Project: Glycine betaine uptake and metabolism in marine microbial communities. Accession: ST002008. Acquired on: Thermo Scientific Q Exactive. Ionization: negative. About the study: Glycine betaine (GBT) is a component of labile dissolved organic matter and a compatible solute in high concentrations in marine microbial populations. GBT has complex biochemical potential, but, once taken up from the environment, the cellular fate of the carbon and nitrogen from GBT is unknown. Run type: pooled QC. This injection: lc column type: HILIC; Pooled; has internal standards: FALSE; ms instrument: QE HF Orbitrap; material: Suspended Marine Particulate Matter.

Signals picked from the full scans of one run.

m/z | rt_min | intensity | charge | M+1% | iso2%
312.9022 | 16.15 | 1.2e5 | - | - | -
61.0270 | 16.17 | 2.9e5 | - | - | -
61.0098 | 16.17 | 1.7e5 | - | - | -
129.0912 | 16.18 | 1.2e5 | - | - | -
412.8493 | 16.18 | 1.1e5 | - | - | -
80.9157 | 16.22 | 6.9e4 | - | - | -
61.0041 | 16.23 | 6.2e5 | - | - | -
61.0055 | 16.23 | 3.3e5 | - | - | -
60.9745 | 16.23 | 2.1e5 | - | - | -
61.0086 | 16.23 | 1.9e5 | - | - | -
60.9732 | 16.25 | 2.2e5 | - | - | -
85.0284 | 16.25 | 1.2e5 | - | - | -
60.9810 | 16.26 | 4.4e5 | - | - | -
118.0401 | 16.26 | 4.1e5 | - | - | -
60.9672 | 16.26 | 3.7e5 | - | - | -
114.9352 | 16.26 | 1.9e5 | - | - | -
211.9176 | 16.26 | 1.3e5 | - | - | -
138.0663 | 16.26 | 1.2e5 | - | - | -
63.9995 | 16.28 | 1.7e5 | - | - | -
188.9390 | 16.28 | 1.4e5 | - | - | -
116.9334 | 16.28 | 1.2e5 | - | - | -
297.8861 | 16.28 | 1.1e5 | - | - | -
122.0350 | 16.29 | 2.7e5 | - | - | -
147.0668 | 16.29 | 1.4e5 | - | - | -
280.9059 | 16.31 | 3.7e5 | - | - | -
255.9010 | 16.31 | 1.3e5 | 3 | 70 | -
125.8987 | 16.31 | 9.3e4 | - | - | -
348.8703 | 16.33 | 1.3e5 | - | - | -
92.0495 | 16.33 | 1.0e5 | - | - | -
61.0270 | 16.34 | 3.2e5 | - | - | -
122.9666 | 16.34 | 2.0e5 | - | - | -
265.9104 | 16.36 | 1.4e5 | - | - | -
105.9349 | 16.37 | 1.7e5 | - | - | -
103.9979 | 16.39 | 1.1e5 | - | - | -
97.0396 | 16.40 | 1.4e5 | - | - | -
160.0509 | 16.40 | 1.2e5 | - | - | -
121.0509 | 16.42 | 4.7e5 | - | - | -
118.0401 | 16.42 | 4.2e5 | - | - | -
157.0512 | 16.42 | 3.8e5 | - | - | -
130.0401 | 16.42 | 3.6e5 | - | - | -
150.0665 | 16.42 | 3.3e5 | - | - | -
228.0094 | 16.43 | 2.2e5 | - | - | -
172.0623 | 16.43 | 1.4e5 | - | - | -
129.0912 | 16.43 | 1.1e5 | - | - | -
289.8975 | 16.47 | 1.2e5 | - | - | -
125.0347 | 16.48 | 2.1e5 | - | - | -
87.0077 | 16.48 | 1.8e5 | - | - | -
228.0059 | 16.50 | 2.0e5 | - | - | -
114.0186 | 16.51 | 1.7e5 | - | - | -
166.0538 | 16.51 | 1.2e5 | - | - | -
85.0284 | 16.53 | 8.6e4 | - | - | -
80.9156 | 16.53 | 8.0e4 | - | - | -
339.8711 | 16.54 | 1.8e5 | - | - | -
99.9247 | 16.56 | 1.3e5 | - | - | -
61.9983 | 16.58 | 2.4e5 | - | - | -
60.9782 | 16.58 | 1.6e5 | - | - | -
202.0732 | 16.58 | 1.3e5 | - | - | -
277.8898 | 16.59 | 9.8e4 | - | - | -
82.0287 | 16.62 | 5.6e5 | - | - | -
92.0243 | 16.62 | 5.0e5 | - | - | -
93.0083 | 16.62 | 2.9e5 | - | - | -
108.0192 | 16.62 | 2.5e5 | - | - | -
111.0189 | 16.62 | 1.7e5 | - | - | -
100.0393 | 16.62 | 1.6e5 | - | - | -
121.0397 | 16.62 | 1.4e5 | - | - | -
84.0079 | 16.62 | 1.4e5 | - | - | -
129.0549 | 16.64 | 1.0e5 | - | - | -
60.9740 | 16.67 | 1.7e5 | - | - | -
96.0080 | 16.67 | 1.2e5 | - | - | -
236.9148 | 16.69 | 1.1e5 | - | - | -
272.9246 | 16.70 | 1.6e5 | - | - | -
60.9566 | 16.72 | 3.2e5 | - | - | -
188.9389 | 16.73 | 1.0e5 | - | - | -
294.9056 | 16.73 | 8.1e4 | - | - | -
129.0912 | 16.75 | 1.8e5 | - | - | -
60.9790 | 16.76 | 2.3e5 | - | - | -
60.9782 | 16.76 | 2.2e5 | - | - | -
98.9657 | 16.76 | 1.3e5 | - | - | -
312.9020 | 16.76 | 1.1e5 | - | - | -
173.0826 | 16.76 | 1.1e5 | - | - | -
66.0086 | 16.78 | 2.1e5 | - | - | -
177.0775 | 16.80 | 1.8e5 | - | - | -
187.0620 | 16.80 | 1.6e5 | - | - | -
146.0715 | 16.81 | 1.3e5 | - | - | -
211.9176 | 16.81 | 1.2e5 | - | - | -
256.9112 | 16.83 | 2.9e5 | - | - | -
289.8976 | 16.83 | 1.3e5 | - | - | -
203.9286 | 16.86 | 1.2e5 | - | - | -
61.0270 | 16.89 | 3.1e5 | - | - | -
339.8712 | 16.89 | 1.5e5 | - | - | -
144.0559 | 16.89 | 1.5e5 | - | - | -
136.0507 | 16.90 | 5.0e5 | - | - | -
148.0508 | 16.90 | 4.4e5 | - | - | -
111.0553 | 16.90 | 2.3e5 | - | - | -
124.0507 | 16.90 | 2.2e5 | - | - | -
228.0092 | 16.90 | 1.9e5 | - | - | -
189.0777 | 16.90 | 1.8e5 | - | - | -
149.0461 | 16.90 | 1.4e5 | - | - | -
99.0189 | 16.90 | 1.4e5 | - | - | -
111.0189 | 16.90 | 1.4e5 | - | - | -
121.0398 | 16.90 | 1.3e5 | - | - | -
88.0029 | 16.90 | 1.2e5 | - | - | -
173.0461 | 16.90 | 1.1e5 | - | - | -
103.9978 | 16.90 | 8.6e4 | - | - | -
61.0039 | 16.92 | 5.2e5 | - | - | -
81.0446 | 16.92 | 3.8e5 | - | - | -
138.0663 | 16.92 | 2.2e5 | - | - | -
74.0235 | 16.92 | 1.9e5 | - | - | -
166.0537 | 16.92 | 1.5e5 | - | - | -
184.0069 | 16.92 | 1.1e5 | - | - | -
75.9935 | 16.94 | 2.1e5 | - | - | -
215.0740 | 16.94 | 1.8e5 | - | - | -
228.9319 | 16.94 | 1.8e5 | - | - | -
314.8817 | 16.94 | 1.2e5 | - | - | -
244.9037 | 16.97 | 2.6e5 | - | - | -
117.0182 | 16.97 | 1.7e5 | - | - | -
277.8898 | 16.98 | 1.1e5 | - | - | -
89.0233 | 16.98 | 7.4e4 | - | - | -
198.9559 | 17.00 | 8.6e4 | - | - | -
256.8907 | 17.03 | 1.8e5 | - | - | -
125.0346 | 17.03 | 1.7e5 | - | - | -
82.0287 | 17.05 | 4.2e5 | - | - | -
130.0401 | 17.05 | 3.5e5 | - | - | -
147.0668 | 17.05 | 2.6e5 | - | - | -
294.8774 | 17.05 | 1.9e5 | - | - | -
108.0193 | 17.05 | 1.8e5 | - | - | -
121.0396 | 17.05 | 1.7e5 | - | - | -
236.9149 | 17.05 | 1.3e5 | - | - | -
93.0083 | 17.06 | 2.2e5 | - | - | -
90.0086 | 17.06 | 2.1e5 | - | - | -
265.9104 | 17.06 | 2.0e5 | - | - | -
198.0782 | 17.06 | 1.6e5 | - | - | -
146.0351 | 17.06 | 1.2e5 | - | - | -
123.0190 | 17.06 | 9.1e4 | - | - | -
249.9703 | 17.09 | 1.2e5 | - | - | -
61.9985 | 17.11 | 2.4e5 | - | - | -
289.8974 | 17.11 | 1.5e5 | - | - | -
96.0080 | 17.14 | 1.3e5 | - | - | -
138.0188 | 17.16 | 1.5e5 | - | - | -
157.0513 | 17.17 | 3.7e5 | - | - | -
164.9388 | 17.17 | 1.1e5 | - | - | -
136.0507 | 17.19 | 6.4e5 | - | - | -
131.0354 | 17.19 | 5.8e5 | - | - | -
121.0510 | 17.19 | 5.7e5 | - | - | -
120.0557 | 17.19 | 5.1e5 | - | - | -
61.0271 | 17.19 | 3.2e5 | - | - | -
97.0396 | 17.19 | 1.7e5 | - | - | -
227.9157 | 17.19 | 1.7e5 | - | - | -
264.9002 | 17.19 | 1.5e5 | - | - | -
235.9046 | 17.19 | 1.4e5 | - | - | -
312.9022 | 17.19 | 1.3e5 | - | - | -
114.0186 | 17.19 | 1.2e5 | - | - | -
132.9834 | 17.20 | 2.6e5 | - | - | -
171.1384 | 17.22 | 1.2e5 | - | - | -
60.9672 | 17.23 | 2.6e5 | - | - | -
61.0030 | 17.25 | 4.9e5 | - | - | -
61.0062 | 17.25 | 1.4e5 | - | - | -
117.0183 | 17.25 | 1.2e5 | - | - | -
328.8797 | 17.25 | 1.1e5 | - | - | -
63.9995 | 17.27 | 1.6e5 | - | - | -
188.9390 | 17.27 | 1.4e5 | - | - | -
88.0028 | 17.27 | 1.0e5 | - | - | -
236.9148 | 17.28 | 1.2e5 | - | - | -
286.8886 | 17.31 | 1.4e5 | - | - | -
304.9208 | 17.33 | 1.2e5 | - | - | -
157.0512 | 17.34 | 4.2e5 | - | - | -
171.0669 | 17.34 | 4.1e5 | - | - | -
60.9786 | 17.34 | 2.2e5 | - | - | -
146.0716 | 17.34 | 1.6e5 | - | - | -
134.9809 | 17.34 | 1.1e5 | - | - | -
312.9021 | 17.36 | 9.6e4 | - | - | -
196.9354 | 17.36 | 8.5e4 | - | - | -
223.9249 | 17.38 | 1.5e5 | - | - | -
306.8852 | 17.38 | 1.1e5 | - | - | -
87.0189 | 17.38 | 8.4e4 | - | - | -
129.0548 | 17.42 | 1.0e5 | - | - | -
134.0351 | 17.44 | 5.0e5 | - | - | -
95.0240 | 17.44 | 4.0e5 | - | - | -
149.0460 | 17.44 | 3.0e5 | - | - | -
60.9667 | 17.44 | 3.0e5 | - | - | -
121.0397 | 17.44 | 2.2e5 | - | - | -
119.0241 | 17.44 | 1.6e5 | - | - | -
216.0888 | 17.44 | 1.5e5 | - | - | -
328.8789 | 17.44 | 1.1e5 | - | - | -
96.0080 | 17.44 | 1.1e5 | - | - | -
222.9298 | 17.44 | 9.2e4 | - | - | -
136.0507 | 17.45 | 6.8e5 | - | - | -
68.0130 | 17.45 | 6.1e5 | - | - | -
148.0508 | 17.45 | 5.8e5 | - | - | -
92.0243 | 17.45 | 5.6e5 | - | - | -
122.0350 | 17.45 | 5.6e5 | - | - | -
131.0354 | 17.45 | 4.7e5 | - | - | -
150.0665 | 17.45 | 4.1e5 | - | - | -
108.0192 | 17.45 | 3.9e5 | - | - | -
107.0241 | 17.45 | 3.4e5 | - | - | -
123.0554 | 17.45 | 3.3e5 | - | - | -
175.0620 | 17.45 | 3.2e5 | - | - | -
124.0506 | 17.45 | 3.1e5 | - | - | -
110.0349 | 17.45 | 3.1e5 | - | - | -
187.0620 | 17.45 | 2.0e5 | - | - | -
177.0776 | 17.45 | 1.8e5 | - | - | -
198.0781 | 17.45 | 1.5e5 | - | - | -
190.0731 | 17.45 | 1.2e5 | - | - | -
247.9122 | 17.47 | 1.8e5 | - | - | -
289.8976 | 17.47 | 1.4e5 | - | - | -
92.0495 | 17.47 | 1.3e5 | - | - | -
125.8991 | 17.47 | 1.2e5 | - | - | -
135.0556 | 17.47 | 7.9e4 | - | - | -
203.9285 | 17.49 | 1.4e5 | - | - | -
253.9029 | 17.50 | 1.6e5 | - | - | -
141.0003 | 17.50 | 7.7e4 | - | - | -
60.9730 | 17.52 | 1.5e5 | - | - | -
236.9150 | 17.52 | 1.0e5 | - | - | -
264.9000 | 17.53 | 1.8e5 | - | - | -
213.0738 | 17.53 | 1.4e5 | - | - | -
346.8777 | 17.56 | 1.7e5 | - | - | -
166.0536 | 17.56 | 9.4e4 | - | - | -
61.0033 | 17.58 | 3.6e5 | - | - | -
61.0271 | 17.58 | 3.1e5 | - | - | -
188.9539 | 17.58 | 2.6e5 | - | - | -
228.0087 | 17.58 | 1.4e5 | - | - | -
129.0547 | 17.58 | 1.0e5 | - | - | -
184.0068 | 17.60 | 1.5e5 | - | - | -
150.0665 | 17.61 | 4.4e5 | - | - | -
147.0668 | 17.61 | 3.2e5 | - | - | -
60.9732 | 17.61 | 1.4e5 | - | - | -
121.0510 | 17.63 | 6.6e5 | - | - | -
131.0354 | 17.63 | 6.6e5 | - | - | -
130.0401 | 17.63 | 6.3e5 | - | - | -
120.0557 | 17.63 | 6.2e5 | - | - | -
82.0287 | 17.63 | 6.1e5 | - | - | -
157.0512 | 17.63 | 5.3e5 | - | - | -
81.0447 | 17.63 | 5.0e5 | - | - | -
105.0447 | 17.63 | 5.0e5 | - | - | -
95.0240 | 17.63 | 4.9e5 | - | - | -
107.0240 | 17.63 | 4.8e5 | - | - | -
82.0399 | 17.63 | 4.3e5 | - | - | -
123.0554 | 17.63 | 4.2e5 | - | - | -
110.0349 | 17.63 | 4.0e5 | - | - | -
108.0193 | 17.63 | 3.9e5 | - | - | -
97.0397 | 17.63 | 2.8e5 | - | - | -
144.0559 | 17.63 | 2.5e5 | - | - | -
202.0732 | 17.63 | 2.4e5 | - | - | -
137.0348 | 17.63 | 2.4e5 | - | - | -
198.0782 | 17.63 | 1.9e5 | - | - | -
113.0346 | 17.63 | 1.6e5 | - | - | -
328.8798 | 17.63 | 1.6e5 | - | - | -
190.0730 | 17.63 | 1.5e5 | - | - | -
211.9175 | 17.63 | 1.3e5 | - | - | -
72.0080 | 17.63 | 1.2e5 | - | - | -
138.0188 | 17.66 | 1.4e5 | - | - | -
146.0239 | 17.66 | 1.3e5 | - | - | -
238.9487 | 17.67 | 2.8e5 | - | - | -
314.8817 | 17.67 | 1.8e5 | - | - | -
88.0029 | 17.67 | 1.5e5 | - | - | -
96.0557 | 17.67 | 1.4e5 | - | - | -
140.0457 | 17.67 | 1.2e5 | - | - | -
109.9410 | 17.69 | 1.5e5 | - | - | -
294.8776 | 17.69 | 1.4e5 | - | - | -
245.9142 | 17.69 | 8.3e4 | - | - | -
247.9124 | 17.70 | 2.3e5 | - | - | -
76.9902 | 17.70 | 2.2e5 | - | - | -
112.9982 | 17.70 | 1.6e5 | - | - | -
102.0549 | 17.70 | 1.3e5 | - | - | -
171.0670 | 17.72 | 5.9e5 | - | - | -
135.0555 | 17.72 | 2.8e5 | - | - | -
173.0463 | 17.72 | 2.7e5 | - | - | -
216.0889 | 17.72 | 2.6e5 | - | - | -
201.0779 | 17.72 | 2.3e5 | - | - | -
133.0398 | 17.72 | 2.0e5 | - | - | -
214.9335 | 17.72 | 2.0e5 | - | - | -
184.0624 | 17.72 | 1.9e5 | - | - | -
165.0188 | 17.72 | 1.9e5 | - | - | -
185.0826 | 17.72 | 1.7e5 | - | - | -
178.0617 | 17.72 | 1.5e5 | - | - | -
193.0727 | 17.72 | 1.5e5 | - | - | -
196.0624 | 17.72 | 1.3e5 | - | - | -
225.0894 | 17.72 | 1.3e5 | - | - | -
200.0937 | 17.72 | 1.3e5 | - | - | -
213.0889 | 17.72 | 1.2e5 | - | - | -
87.0189 | 17.74 | 1.8e5 | - | - | -
265.9106 | 17.74 | 1.4e5 | - | - | -
256.2368 | 17.74 | 1.2e5 | - | - | -
199.1699 | 17.74 | 1.1e5 | - | - | -
60.9739 | 17.75 | 1.7e5 | - | - | -
133.0510 | 17.77 | 5.5e5 | - | - | -
186.0781 | 17.77 | 3.9e5 | - | - | -
60.9670 | 17.77 | 3.1e5 | - | - | -
160.0510 | 17.77 | 3.1e5 | - | - | -
146.0716 | 17.77 | 2.6e5 | - | - | -
172.9763 | 17.77 | 2.2e5 | - | - | -
114.0186 | 17.77 | 2.0e5 | - | - | -
210.0592 | 17.77 | 1.7e5 | - | - | -
174.0667 | 17.77 | 1.3e5 | - | - | -
108.0556 | 17.77 | 1.2e5 | - | - | -
121.0397 | 17.78 | 3.2e5 | - | - | -
111.0190 | 17.78 | 2.6e5 | - | - | -
88.0028 | 17.78 | 1.8e5 | - | - | -
96.0080 | 17.78 | 1.7e5 | - | - | -
150.0301 | 17.78 | 1.6e5 | - | - | -
94.0287 | 17.78 | 1.2e5 | - | - | -
100.0030 | 17.78 | 1.1e5 | - | - | -
164.0822 | 17.78 | 1.1e5 | - | - | -
286.8888 | 17.80 | 1.9e5 | - | - | -
98.9657 | 17.80 | 1.9e5 | - | - | -
63.9995 | 17.80 | 1.5e5 | - | - | -
249.9704 | 17.80 | 1.4e5 | - | - | -
118.0401 | 17.83 | 6.8e5 | - | - | -
159.0669 | 17.83 | 5.8e5 | - | - | -
175.0620 | 17.83 | 4.5e5 | - | - | -
99.0189 | 17.83 | 3.0e5 | - | - | -
149.0460 | 17.83 | 3.0e5 | - | - | -
190.0730 | 17.83 | 2.6e5 | - | - | -
161.0462 | 17.83 | 2.6e5 | - | - | -
146.0352 | 17.83 | 2.5e5 | - | - | -
166.0616 | 17.83 | 2.2e5 | - | - | -
173.0827 | 17.83 | 2.1e5 | - | - | -
164.0459 | 17.83 | 2.1e5 | - | - | -
152.0458 | 17.83 | 2.0e5 | - | - | -
134.0715 | 17.83 | 1.7e5 | - | - | -
104.0244 | 17.83 | 9.3e4 | - | - | -
90.0087 | 17.85 | 4.9e5 | - | - | -
93.0083 | 17.85 | 3.8e5 | - | - | -
65.9973 | 17.85 | 3.0e5 | - | - | -
111.0553 | 17.85 | 2.8e5 | - | - | -
228.0020 | 17.85 | 1.7e5 | - | - | -
338.8967 | 17.85 | 9.9e4 | - | - | -
101.0233 | 17.86 | 2.5e5 | - | - | -
346.8778 | 17.86 | 1.9e5 | - | - | -
190.9184 | 17.86 | 1.3e5 | - | - | -
166.0536 | 17.86 | 1.2e5 | - | - | -
188.9389 | 17.86 | 9.5e4 | - | - | -
214.0807 | 17.88 | 1.8e5 | - | - | -
146.0239 | 17.88 | 1.5e5 | - | - | -
184.0069 | 17.88 | 9.6e4 | - | - | -
166.9568 | 17.89 | 1.0e5 | - | - | -
228.0051 | 17.91 | 2.3e5 | - | - | -
84.0079 | 17.91 | 1.9e5 | - | - | -
152.9829 | 17.91 | 1.0e5 | - | - | -
61.0170 | 17.96 | 5.6e5 | - | - | -
60.9671 | 17.96 | 5.0e5 | - | - | -
139.0504 | 17.96 | 1.4e5 | - | - | -
92.0495 | 17.97 | 9.6e4 | - | - | -
134.0716 | 17.97 | 8.9e4 | - | - | -
253.9028 | 18.00 | 2.6e5 | - | - | -
184.9374 | 18.00 | 2.4e5 | - | - | -
339.9048 | 18.00 | 1.3e5 | - | - | -
94.0287 | 18.02 | 1.4e5 | - | - | -
150.0665 | 18.04 | 3.9e5 | - | - | -
111.0553 | 18.04 | 1.8e5 | - | - | -
80.0106 | 18.07 | 1.8e5 | - | - | -
61.0100 | 18.07 | 1.6e5 | - | - | -
249.9705 | 18.07 | 1.1e5 | - | - | -
60.9669 | 18.08 | 3.6e5 | - | - | -
105.9349 | 18.08 | 1.1e5 | - | - | -
228.0062 | 18.10 | 2.0e5 | - | - | -
210.0593 | 18.10 | 1.5e5 | - | - | -
289.8974 | 18.10 | 1.3e5 | - | - | -
211.9176 | 18.11 | 1.6e5 | - | - | -
61.0054 | 18.11 | 1.5e5 | - | - | -
112.9982 | 18.11 | 1.3e5 | - | - | -
146.0240 | 18.11 | 1.2e5 | - | - | -
87.0189 | 18.11 | 1.1e5 | - | - | -
146.0716 | 18.13 | 1.8e5 | - | - | -
216.0889 | 18.13 | 1.8e5 | - | - | -
294.8774 | 18.13 | 9.0e4 | - | - | -
157.0151 | 18.19 | 4.5e5 | - | - | -
61.0042 | 18.19 | 3.7e5 | - | - | -
189.0779 | 18.19 | 3.1e5 | - | - | -
60.9671 | 18.19 | 2.4e5 | - | - | -
199.1699 | 18.19 | 1.0e5 | - | - | -
135.9442 | 18.21 | 6.0e5 | - | - | -
172.0623 | 18.21 | 1.8e5 | - | - | -
297.8864 | 18.24 | 1.8e5 | - | - | -
61.0104 | 18.24 | 1.6e5 | - | - | -
203.9286 | 18.24 | 1.3e5 | - | - | -
222.9297 | 18.24 | 1.1e5 | - | - | -
166.9568 | 18.24 | 1.1e5 | - | - | -
294.8778 | 18.24 | 1.0e5 | - | - | -
293.1766 | 18.24 | 8.1e4 | - | - | -
88.0028 | 18.25 | 1.5e5 | - | - | -
140.0457 | 18.25 | 1.4e5 | - | - | -
134.0351 | 18.27 | 6.5e5 | - | - | -
66.0086 | 18.27 | 4.5e5 | - | - | -
186.0781 | 18.27 | 3.8e5 | - | - | -
147.0668 | 18.27 | 3.7e5 | - | - | -
162.0667 | 18.27 | 3.5e5 | - | - | -
125.0347 | 18.27 | 3.3e5 | - | - | -
177.0776 | 18.27 | 3.0e5 | - | - | -
97.0396 | 18.27 | 2.9e5 | - | - | -
65.9973 | 18.27 | 2.7e5 | - | - | -
96.0080 | 18.27 | 2.2e5 | - | - | -
190.0729 | 18.27 | 2.1e5 | - | - | -
173.0462 | 18.27 | 1.9e5 | - | - | -
164.0459 | 18.27 | 1.7e5 | - | - | -
152.0458 | 18.27 | 1.5e5 | - | - | -
100.0393 | 18.27 | 1.4e5 | - | - | -
227.9157 | 18.27 | 1.2e5 | - | - | -
85.0284 | 18.27 | 1.1e5 | - | - | -
116.9334 | 18.29 | 1.0e5 | - | - | -
